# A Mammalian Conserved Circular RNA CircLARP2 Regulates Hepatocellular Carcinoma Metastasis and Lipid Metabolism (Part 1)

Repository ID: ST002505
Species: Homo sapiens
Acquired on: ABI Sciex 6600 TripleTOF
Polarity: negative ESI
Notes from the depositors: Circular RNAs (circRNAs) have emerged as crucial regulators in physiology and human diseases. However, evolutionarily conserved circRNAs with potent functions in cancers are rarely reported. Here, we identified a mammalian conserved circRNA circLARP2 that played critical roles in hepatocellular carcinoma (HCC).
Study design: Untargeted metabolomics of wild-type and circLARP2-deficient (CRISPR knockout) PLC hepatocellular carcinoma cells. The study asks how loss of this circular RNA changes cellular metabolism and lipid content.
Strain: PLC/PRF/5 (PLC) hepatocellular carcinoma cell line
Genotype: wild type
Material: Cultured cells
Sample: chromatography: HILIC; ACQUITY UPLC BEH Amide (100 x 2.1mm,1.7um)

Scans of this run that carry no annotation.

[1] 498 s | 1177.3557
m/z: 176.9381; Int: 12
m/z: 194.9437; Int: 12
m/z: 426.0235; Int: 12
m/z: 519.8318; Int: 12
m/z: 766.1042; Int: 12
m/z: 811.2109; Int: 12
m/z: 949.2260; Int: 12
m/z: 994.1937; Int: 12
m/z: 994.2734; Int: 100
m/z: 994.3177; Int: 61
m/z: 995.2528; Int: 12
m/z: 1173.6919; Int: 12

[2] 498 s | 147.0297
m/z: 87.0080; Int: 100

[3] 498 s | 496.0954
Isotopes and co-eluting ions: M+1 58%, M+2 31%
m/z: 78.9553; Int: 15
m/z: 96.9663; Int: 15
m/z: 111.0120; Int: 100
m/z: 173.0016; Int: 15
m/z: 241.0021; Int: 15
m/z: 496.0943; Int: 46

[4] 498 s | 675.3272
m/z: 111.0046; Int: 5
m/z: 308.9856; Int: 10
m/z: 496.0818; Int: 5
m/z: 560.2964; Int: 10
m/z: 560.3130; Int: 5
m/z: 657.2989; Int: 5
m/z: 675.3360; Int: 100

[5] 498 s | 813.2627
m/z: 527.0812; Int: 33
m/z: 630.1664; Int: 33
m/z: 675.3068; Int: 33
m/z: 675.3360; Int: 100

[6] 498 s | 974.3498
m/z: 122.9816; Int: 9
m/z: 194.9397; Int: 9
m/z: 241.0544; Int: 9
m/z: 306.0312; Int: 9
m/z: 323.0352; Int: 9
m/z: 425.0786; Int: 28
m/z: 425.0931; Int: 9
m/z: 628.1610; Int: 86
m/z: 628.1927; Int: 9
m/z: 672.1920; Int: 19
m/z: 731.2427; Int: 19
m/z: 731.2845; Int: 19
m/z: 791.2607; Int: 9
m/z: 791.2923; Int: 9
m/z: 811.2389; Int: 100
m/z: 855.2308; Int: 28
m/z: 914.3222; Int: 47
m/z: 914.3562; Int: 19

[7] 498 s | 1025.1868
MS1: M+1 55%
m/z: 176.9325; Int: 13
m/z: 194.9378; Int: 13
m/z: 378.0065; Int: 5
m/z: 561.0717; Int: 8
m/z: 646.1465; Int: 8
m/z: 646.1680; Int: 5
m/z: 659.0508; Int: 5
m/z: 726.1146; Int: 5
m/z: 726.1676; Int: 5
m/z: 744.0999; Int: 13
m/z: 744.1421; Int: 25
m/z: 744.1804; Int: 8
m/z: 829.1987; Int: 8
m/z: 829.2352; Int: 15
m/z: 842.0911; Int: 8
m/z: 842.1278; Int: 17
m/z: 927.2158; Int: 100
m/z: 1025.1836; Int: 10

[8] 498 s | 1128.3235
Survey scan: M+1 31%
m/z: 96.9676; Int: 3
m/z: 176.9325; Int: 1
m/z: 614.6965; Int: 1
m/z: 744.1574; Int: 1
m/z: 842.0789; Int: 1
m/z: 911.2614; Int: 1
m/z: 927.2158; Int: 3
m/z: 929.2835; Int: 3
m/z: 1110.2595; Int: 1
m/z: 1124.7504; Int: 1
m/z: 1124.8116; Int: 1
m/z: 1128.3253; Int: 100

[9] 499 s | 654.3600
m/z: 78.9566; Int: 100
m/z: 96.9691; Int: 40
m/z: 654.3521; Int: 60

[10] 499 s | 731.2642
m/z: 78.9616; Int: 17
m/z: 96.9691; Int: 17
m/z: 122.9894; Int: 34
m/z: 168.0494; Int: 51
m/z: 202.9563; Int: 17
m/z: 280.0149; Int: 17
m/z: 306.0412; Int: 34
m/z: 351.1021; Int: 17
m/z: 365.1280; Int: 34
m/z: 386.0177; Int: 17
m/z: 445.0779; Int: 51
m/z: 445.0957; Int: 51
m/z: 548.9728; Int: 17
m/z: 549.0518; Int: 17
m/z: 628.1507; Int: 100
m/z: 646.1468; Int: 17
m/z: 654.3305; Int: 17
m/z: 654.3593; Int: 34

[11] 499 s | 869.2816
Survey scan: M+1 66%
m/z: 319.0248; Int: 1
m/z: 485.1516; Int: 1
m/z: 545.1833; Int: 1
m/z: 628.1437; Int: 1
m/z: 668.0057; Int: 1
m/z: 685.9968; Int: 1
m/z: 707.2019; Int: 1
m/z: 708.2261; Int: 1
m/z: 860.8165; Int: 1
m/z: 869.2845; Int: 100

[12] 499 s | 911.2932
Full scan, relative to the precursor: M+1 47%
m/z: 161.0437; Int: 8
m/z: 179.0547; Int: 22
m/z: 280.0337; Int: 8
m/z: 305.0857; Int: 8
m/z: 323.1035; Int: 16
m/z: 341.1138; Int: 43
m/z: 383.1216; Int: 12
m/z: 413.1183; Int: 8
m/z: 425.1251; Int: 12
m/z: 467.1268; Int: 8
m/z: 485.1423; Int: 73
m/z: 565.0496; Int: 12
m/z: 748.1149; Int: 34
m/z: 748.1418; Int: 16
m/z: 827.2823; Int: 100
m/z: 851.2048; Int: 12
m/z: 851.2540; Int: 12
m/z: 869.2803; Int: 26

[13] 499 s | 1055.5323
m/z: 176.9251; Int: 4
m/z: 323.1086; Int: 4
m/z: 341.1060; Int: 4
m/z: 425.1222; Int: 4
m/z: 426.0150; Int: 4
m/z: 485.1330; Int: 4
m/z: 609.0764; Int: 4
m/z: 827.2540; Int: 8
m/z: 877.1987; Int: 4
m/z: 911.3084; Int: 8
m/z: 911.5120; Int: 4
m/z: 936.2704; Int: 4
m/z: 996.3085; Int: 4
m/z: 996.3484; Int: 4
m/z: 1055.5309; Int: 100

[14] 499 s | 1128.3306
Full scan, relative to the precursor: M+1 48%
m/z: 929.2839; Int: 2
m/z: 1110.2787; Int: 1
m/z: 1124.7415; Int: 1
m/z: 1124.7792; Int: 1
m/z: 1128.3304; Int: 100

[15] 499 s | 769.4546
m/z: 304.0607; Int: 6
m/z: 306.0658; Int: 6
m/z: 397.1871; Int: 6
m/z: 402.9994; Int: 13
m/z: 698.3810; Int: 13
m/z: 698.4070; Int: 6
m/z: 699.3729; Int: 6
m/z: 725.4221; Int: 100
m/z: 725.4524; Int: 84
m/z: 726.4064; Int: 6
m/z: 726.4292; Int: 13
m/z: 726.4557; Int: 6
m/z: 769.4647; Int: 90

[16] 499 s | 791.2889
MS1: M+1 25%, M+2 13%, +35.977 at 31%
m/z: 122.9847; Int: 10
m/z: 168.0457; Int: 33
m/z: 242.0788; Int: 100
m/z: 280.0290; Int: 13
m/z: 306.0461; Int: 21
m/z: 351.1074; Int: 10
m/z: 365.1146; Int: 6
m/z: 425.0672; Int: 6
m/z: 425.0904; Int: 6
m/z: 425.1483; Int: 6
m/z: 445.0898; Int: 22
m/z: 548.1960; Int: 10
m/z: 608.2063; Int: 6
m/z: 628.1648; Int: 76
m/z: 629.1619; Int: 6
m/z: 646.1611; Int: 6
m/z: 725.4032; Int: 6
m/z: 725.4448; Int: 10

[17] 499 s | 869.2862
m/z: 168.0403; Int: 20
m/z: 242.0788; Int: 100
m/z: 306.0412; Int: 20
m/z: 425.1338; Int: 20
m/z: 425.1483; Int: 20
m/z: 445.0928; Int: 40
m/z: 545.1473; Int: 20
m/z: 628.1542; Int: 60
m/z: 685.9783; Int: 20
m/z: 707.2243; Int: 20
m/z: 769.4802; Int: 20
m/z: 791.3954; Int: 20
m/z: 866.5317; Int: 20

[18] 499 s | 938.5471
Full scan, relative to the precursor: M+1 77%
m/z: 96.9718; Int: 33
m/z: 194.9477; Int: 33
m/z: 280.0337; Int: 67
m/z: 467.1511; Int: 33
m/z: 827.2419; Int: 33
m/z: 827.2783; Int: 33
m/z: 846.9099; Int: 33
m/z: 869.1975; Int: 33
m/z: 869.2928; Int: 100
m/z: 869.3094; Int: 67
m/z: 870.2915; Int: 33
m/z: 911.2448; Int: 67
m/z: 911.3084; Int: 67
m/z: 929.2710; Int: 33
m/z: 929.3353; Int: 67

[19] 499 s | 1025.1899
m/z: 194.9438; Int: 56
m/z: 194.9536; Int: 15
m/z: 280.0313; Int: 8
m/z: 377.9958; Int: 8
m/z: 402.9853; Int: 8
m/z: 561.0786; Int: 15
m/z: 646.1504; Int: 15
m/z: 659.0511; Int: 15
m/z: 744.1385; Int: 38
m/z: 744.1884; Int: 15
m/z: 829.2193; Int: 23
m/z: 829.2436; Int: 23
m/z: 842.0751; Int: 15
m/z: 842.0996; Int: 15
m/z: 842.1200; Int: 23
m/z: 927.2247; Int: 100
m/z: 938.5505; Int: 38
m/z: 1025.1796; Int: 15

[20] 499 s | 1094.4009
m/z: 280.0313; Int: 10
m/z: 828.2444; Int: 10
m/z: 851.2130; Int: 10
m/z: 927.2161; Int: 10
m/z: 938.4902; Int: 10
m/z: 938.5290; Int: 29
m/z: 938.5505; Int: 10
m/z: 975.2034; Int: 19
m/z: 1033.8223; Int: 10
m/z: 1034.2335; Int: 19
m/z: 1034.2742; Int: 39
m/z: 1034.3103; Int: 10
m/z: 1034.3510; Int: 10
m/z: 1035.3092; Int: 19
m/z: 1094.3936; Int: 100

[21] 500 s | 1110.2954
m/z: 176.9345; Int: 5
m/z: 194.9457; Int: 19
m/z: 280.0266; Int: 10
m/z: 646.1575; Int: 15
m/z: 726.1338; Int: 10
m/z: 744.1385; Int: 19
m/z: 829.2234; Int: 24
m/z: 909.1675; Int: 15
m/z: 909.1929; Int: 10
m/z: 909.2142; Int: 15
m/z: 927.2076; Int: 56
m/z: 938.5204; Int: 10
m/z: 1012.2812; Int: 89
m/z: 1012.3393; Int: 33
m/z: 1013.3097; Int: 10
m/z: 1094.3936; Int: 10
m/z: 1106.7512; Int: 10
m/z: 1110.2927; Int: 100

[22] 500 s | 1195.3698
m/z: 194.9438; Int: 4
m/z: 280.0290; Int: 4
m/z: 628.1437; Int: 4
m/z: 646.1468; Int: 8
m/z: 658.5209; Int: 4
m/z: 811.1912; Int: 4
m/z: 811.2272; Int: 8
m/z: 829.1708; Int: 4
m/z: 829.2112; Int: 8
m/z: 829.2355; Int: 8
m/z: 829.2517; Int: 8
m/z: 994.3004; Int: 38
m/z: 994.3358; Int: 8
m/z: 1012.2856; Int: 38
m/z: 1013.2515; Int: 8
m/z: 1013.3097; Int: 8
m/z: 1110.3068; Int: 8
m/z: 1195.3820; Int: 100

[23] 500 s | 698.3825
m/z: 569.3434; Int: 20
m/z: 654.3632; Int: 20
m/z: 698.3740; Int: 100

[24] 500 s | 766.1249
m/z: 96.9664; Int: 17
m/z: 198.9131; Int: 17
m/z: 216.9169; Int: 34
m/z: 216.9252; Int: 50
m/z: 280.0268; Int: 17
m/z: 381.9676; Int: 34
m/z: 399.9899; Int: 100
m/z: 565.0132; Int: 17
m/z: 565.0433; Int: 50
m/z: 565.0767; Int: 17
m/z: 583.0439; Int: 84
m/z: 698.3703; Int: 34
m/z: 698.4037; Int: 17
m/z: 766.1205; Int: 17

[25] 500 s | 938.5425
m/z: 323.0810; Int: 12
m/z: 938.5424; Int: 100

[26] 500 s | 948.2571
m/z: 399.9955; Int: 13
m/z: 565.0333; Int: 13
m/z: 565.0466; Int: 26
m/z: 583.0439; Int: 26
m/z: 583.0643; Int: 52
m/z: 748.1154; Int: 26
m/z: 764.9426; Int: 13
m/z: 766.0895; Int: 52
m/z: 766.1323; Int: 66
m/z: 827.2343; Int: 13
m/z: 850.0865; Int: 13
m/z: 931.1658; Int: 13
m/z: 938.5037; Int: 26
m/z: 938.5338; Int: 26
m/z: 938.5640; Int: 26
m/z: 948.2617; Int: 100

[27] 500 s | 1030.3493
m/z: 280.0315; Int: 11
m/z: 827.2262; Int: 11
m/z: 827.2545; Int: 11
m/z: 827.2787; Int: 11
m/z: 847.0452; Int: 11
m/z: 869.2518; Int: 22
m/z: 869.2850; Int: 33
m/z: 911.2538; Int: 22
m/z: 912.2975; Int: 11
m/z: 929.2244; Int: 22
m/z: 929.2416; Int: 22
m/z: 929.3015; Int: 100
m/z: 930.2827; Int: 33
m/z: 930.3341; Int: 22
m/z: 938.5252; Int: 22
m/z: 938.5640; Int: 11
m/z: 971.2106; Int: 11
m/z: 981.4449; Int: 33

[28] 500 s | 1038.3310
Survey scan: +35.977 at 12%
m/z: 176.9346; Int: 2
m/z: 280.0362; Int: 2
m/z: 628.1511; Int: 2
m/z: 659.0298; Int: 2
m/z: 672.1781; Int: 2
m/z: 811.2156; Int: 4
m/z: 842.1327; Int: 2
m/z: 864.0811; Int: 2
m/z: 919.2584; Int: 2
m/z: 927.2380; Int: 2
m/z: 937.2429; Int: 4
m/z: 937.2729; Int: 7
m/z: 937.3031; Int: 7
m/z: 937.3203; Int: 2
m/z: 938.2885; Int: 2
m/z: 1020.3314; Int: 2
m/z: 1038.3322; Int: 100

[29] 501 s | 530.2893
m/z: 71.0140; Int: 11
m/z: 78.9592; Int: 23
m/z: 96.9664; Int: 11
m/z: 128.0377; Int: 34
m/z: 145.0649; Int: 23
m/z: 146.0550; Int: 23
m/z: 181.1007; Int: 11
m/z: 225.0778; Int: 11
m/z: 238.1272; Int: 23
m/z: 273.1518; Int: 23
m/z: 286.1808; Int: 23
m/z: 286.1950; Int: 34
m/z: 384.1787; Int: 23
m/z: 468.2971; Int: 23
m/z: 486.3101; Int: 23
m/z: 512.2578; Int: 23
m/z: 512.2800; Int: 34
m/z: 530.2932; Int: 100

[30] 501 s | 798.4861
m/z: 78.9542; Int: 2
m/z: 96.9677; Int: 6
m/z: 530.2737; Int: 2
m/z: 530.3287; Int: 2
m/z: 531.2838; Int: 2
m/z: 615.8752; Int: 2
m/z: 683.4637; Int: 2
m/z: 755.3775; Int: 2
m/z: 780.4685; Int: 2
m/z: 781.4188; Int: 2
m/z: 789.8984; Int: 2
m/z: 798.4873; Int: 100
